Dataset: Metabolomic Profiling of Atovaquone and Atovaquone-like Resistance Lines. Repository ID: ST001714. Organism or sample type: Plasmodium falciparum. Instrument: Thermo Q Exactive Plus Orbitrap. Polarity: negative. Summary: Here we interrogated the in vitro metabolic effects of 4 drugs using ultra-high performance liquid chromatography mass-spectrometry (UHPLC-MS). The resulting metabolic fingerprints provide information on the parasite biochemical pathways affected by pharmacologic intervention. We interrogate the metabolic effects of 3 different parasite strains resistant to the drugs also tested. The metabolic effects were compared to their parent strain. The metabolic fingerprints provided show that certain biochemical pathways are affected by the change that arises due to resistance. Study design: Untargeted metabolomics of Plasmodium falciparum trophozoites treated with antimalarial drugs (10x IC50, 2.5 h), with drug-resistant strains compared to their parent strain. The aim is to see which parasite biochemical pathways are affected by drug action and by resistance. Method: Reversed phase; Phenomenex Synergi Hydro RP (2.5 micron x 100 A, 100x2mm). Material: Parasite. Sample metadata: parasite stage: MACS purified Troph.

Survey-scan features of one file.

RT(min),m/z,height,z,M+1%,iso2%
6.91,133.014,4.5e5,-,-,-
6.91,194.975,3.8e5,-,-,-
6.91,132.946,3.8e5,-,-,-
6.91,198.893,2.3e5,-,-,-
6.91,194.970,1.6e5,-,-,-
6.91,115.004,1.1e5,-,-,-
6.92,96.987,3.2e5,-,-,-
6.92,639.766,2.1e5,-,-,-
6.92,96.955,1.8e5,-,-,-
6.92,391.905,1.4e5,-,-,-
6.93,96.997,1.3e5,-,-,-
6.94,119.035,3.7e5,-,-,-
6.94,541.788,1.3e5,-,-,-
6.94,177.940,1.2e5,-,-,-
6.95,178.940,6.1e5,-,-,-
6.95,490.881,2.9e5,-,-,-
6.95,96.986,2.7e5,-,-,-
6.95,96.955,1.8e5,-,-,-
6.95,194.906,1.2e5,-,-,-
6.95,194.982,1.2e5,-,-,-
6.95,238.913,1.0e5,-,-,-
6.95,194.985,1.0e5,-,-,-
6.96,158.925,6.6e5,-,-,-
6.96,194.918,5.2e5,-,-,-
6.96,292.872,2.0e5,-,-,-
6.96,96.880,1.3e5,-,-,-
6.96,178.884,1.2e5,-,-,-
6.96,176.911,1.2e5,-,-,-
6.96,99.926,1.1e5,-,-,-
6.98,194.910,9.4e4,-,-,-
6.99,96.952,3.9e5,-,-,-
6.99,96.957,3.5e5,-,-,-
6.99,96.880,1.7e5,-,-,-
6.99,194.912,1.5e5,-,-,-
6.99,97.060,1.4e5,-,-,-
7.00,765.036,2.8e5,1,14,-
7.00,531.126,5.2e5,1,17,-
7.00,96.982,4.6e5,-,-,-
7.00,96.958,3.9e5,-,-,-
7.00,667.059,3.3e5,1,19,-
7.00,194.980,2.2e5,-,-,-
7.00,194.913,2.0e5,-,-,-
7.00,639.001,1.9e5,-,-,-
7.00,716.006,1.5e5,-,-,-
7.00,194.977,1.5e5,-,-,-
7.00,96.942,1.2e5,-,-,-
7.00,184.985,9.7e4,-,-,-
7.01,569.082,4.2e5,1,18,-
7.01,194.918,4.0e5,-,-,-
7.01,443.047,3.9e5,1,13,-
7.01,737.742,9.3e4,-,-,-
7.02,114.934,6.5e5,-,-,-
7.03,96.986,4.2e5,-,-,-
7.03,251.071,3.0e5,-,-,-
7.03,541.024,2.4e5,-,-,-
7.03,156.103,2.2e5,-,-,-
7.04,178.972,7.1e5,-,-,-
7.04,782.808,1.7e5,-,-,-
7.04,134.047,1.6e5,-,-,-
7.04,402.092,1.5e5,-,-,-
7.04,101.061,1.1e5,-,-,-
7.05,349.047,1.1e5,-,-,-
7.06,304.115,2.0e5,-,-,-
7.07,194.926,3.8e5,-,-,-
7.07,116.072,1.2e5,-,-,-
7.08,495.867,1.4e5,-,-,-
7.09,195.952,1.1e5,-,-,-
7.10,96.963,6.9e5,-,-,-
7.10,392.905,6.5e5,-,-,-
7.10,194.901,3.3e5,-,-,-
7.10,96.950,2.4e5,-,-,-
7.10,194.890,1.1e5,-,-,-
7.11,194.918,5.8e5,-,-,-
7.11,139.980,5.1e5,-,-,-
7.11,96.986,4.4e5,-,-,-
7.11,118.927,3.7e5,-,-,-
7.11,122.966,2.4e5,-,-,-
7.11,116.921,2.2e5,-,-,-
7.11,292.872,2.1e5,-,-,-
7.11,194.995,1.9e5,-,-,-
7.11,537.738,1.8e5,-,-,-
7.11,430.061,1.5e5,-,-,-
7.11,176.912,1.4e5,-,-,-
7.11,97.976,1.0e5,-,-,-
7.11,300.909,9.3e4,-,-,-
7.12,158.925,6.9e5,-,-,-
7.12,96.981,3.5e5,-,-,-
7.12,176.056,3.2e5,-,-,-
7.12,171.103,1.3e5,-,-,-
7.13,114.934,6.4e5,-,-,-
7.13,96.953,3.9e5,-,-,-
7.13,96.983,2.7e5,-,-,-
7.13,96.989,2.5e5,-,-,-
7.13,96.943,1.7e5,-,-,-
7.13,194.985,1.2e5,-,-,-
7.13,195.002,1.1e5,-,-,-
7.14,398.886,3.2e5,-,-,-
7.14,96.988,3.1e5,-,-,-
7.14,527.035,1.5e5,-,-,-
7.14,625.012,1.5e5,-,-,-
7.14,201.017,1.1e5,-,-,-
7.14,254.913,1.0e5,-,-,-
7.15,119.035,3.2e5,-,-,-
7.15,722.989,2.4e5,1,14,-
7.15,706.813,1.9e5,-,-,-
7.15,233.103,1.0e5,-,-,-
7.16,96.986,3.7e5,-,-,-
7.16,757.920,2.5e5,-,-,-
7.17,194.977,1.7e5,-,-,-
7.17,219.087,9.1e4,-,-,-
7.18,96.952,3.8e5,-,-,-
7.18,588.858,1.5e5,-,-,-
7.18,397.890,9.4e4,-,-,-
7.19,157.123,3.7e5,-,-,-
7.19,96.989,1.8e5,-,-,-
7.20,119.035,3.9e5,-,-,-
7.20,496.863,3.8e5,-,-,-
7.20,96.982,2.7e5,-,-,-
7.20,96.957,2.5e5,-,-,-
7.20,96.953,1.9e5,-,-,-
7.20,96.950,1.5e5,-,-,-
7.20,194.981,1.3e5,-,-,-
7.21,624.801,2.6e5,-,-,-
7.21,343.020,2.5e5,-,-,-
7.21,246.046,1.4e5,-,-,-
7.22,133.014,4.5e5,-,-,-
7.22,191.020,4.4e5,-,-,-
7.22,132.923,2.9e5,-,-,-
7.22,96.834,2.5e5,-,-,-
7.22,97.105,1.5e5,-,-,-
7.22,194.922,1.2e5,-,-,-
7.22,194.560,1.1e5,-,-,-
7.22,194.996,9.8e4,-,-,-
7.22,96.960,5.8e5,-,-,-
7.22,194.974,4.3e5,-,-,-
7.22,194.920,2.6e5,-,-,-
7.22,220.943,2.0e5,-,-,-
7.22,96.953,1.7e5,-,-,-
7.23,194.901,3.1e5,-,-,-
7.23,292.874,1.2e5,-,-,-
7.24,96.979,5.6e5,-,-,-
7.25,194.918,3.5e5,-,-,-
7.25,132.947,3.2e5,-,-,-
7.25,194.975,2.3e5,-,-,-
7.26,118.927,3.5e5,-,-,-
7.26,101.934,2.1e5,-,-,-
7.26,198.918,1.2e5,-,-,-
7.26,98.939,9.2e4,-,-,-
7.27,96.980,4.8e5,-,-,-
7.27,172.098,2.2e5,-,-,-
7.27,112.986,1.7e5,-,-,-
7.27,128.950,1.4e5,-,-,-
7.27,96.989,1.3e5,-,-,-
7.27,113.926,1.2e5,-,-,-
7.27,417.021,9.4e4,-,-,-
7.28,650.930,6.1e5,1,10,7
7.28,131.944,3.3e5,-,-,-
7.29,96.963,3.1e5,-,-,-
7.29,132.942,1.0e5,-,-,-
7.30,96.952,2.0e5,-,-,-
7.30,237.062,1.8e5,-,-,-
7.30,199.001,1.2e5,-,-,-
7.31,617.029,2.7e5,1,17,-
7.31,748.907,2.2e5,-,-,-
7.31,585.145,1.1e5,-,-,-
7.32,161.936,2.1e5,-,-,-
7.32,715.006,1.4e5,-,-,-
7.33,216.961,4.9e5,-,-,-
7.33,157.123,4.5e5,-,-,-
7.33,618.984,2.1e5,1,17,-
7.33,716.961,1.8e5,-,-,-
7.33,672.912,1.7e5,-,-,-
7.33,232.119,1.5e5,-,-,-
7.33,158.941,1.2e5,-,-,-
7.33,117.919,9.4e4,-,-,-
7.34,159.103,3.9e5,-,-,-
7.34,308.978,3.8e5,-,-,-
7.34,574.935,3.0e5,-,-,-
7.34,476.958,2.4e5,-,-,-
7.34,521.007,2.3e5,1,15,-
7.34,424.096,2.2e5,-,-,-
7.34,358.948,2.2e5,1,13,-
7.34,96.987,2.0e5,-,-,-
7.34,121.031,1.5e5,-,-,-
7.34,215.965,1.3e5,-,-,-
7.34,96.953,1.0e5,-,-,-
7.34,406.955,9.8e4,-,-,-
7.35,423.030,5.0e5,1,15,-
7.36,194.901,1.9e5,-,-,-
7.37,285.255,1.3e5,-,-,-
7.40,304.230,1.8e5,1,22,-
7.41,204.124,2.2e5,-,-,-
7.41,428.847,1.8e5,-,-,-
7.41,212.910,1.3e5,-,-,-
7.41,434.864,1.1e5,-,-,-
7.41,100.040,1.1e5,-,-,-
7.42,330.870,2.3e5,-,-,-
7.42,191.073,2.3e5,-,-,-
7.42,236.971,1.5e5,-,-,-
7.42,234.135,1.4e5,-,-,-
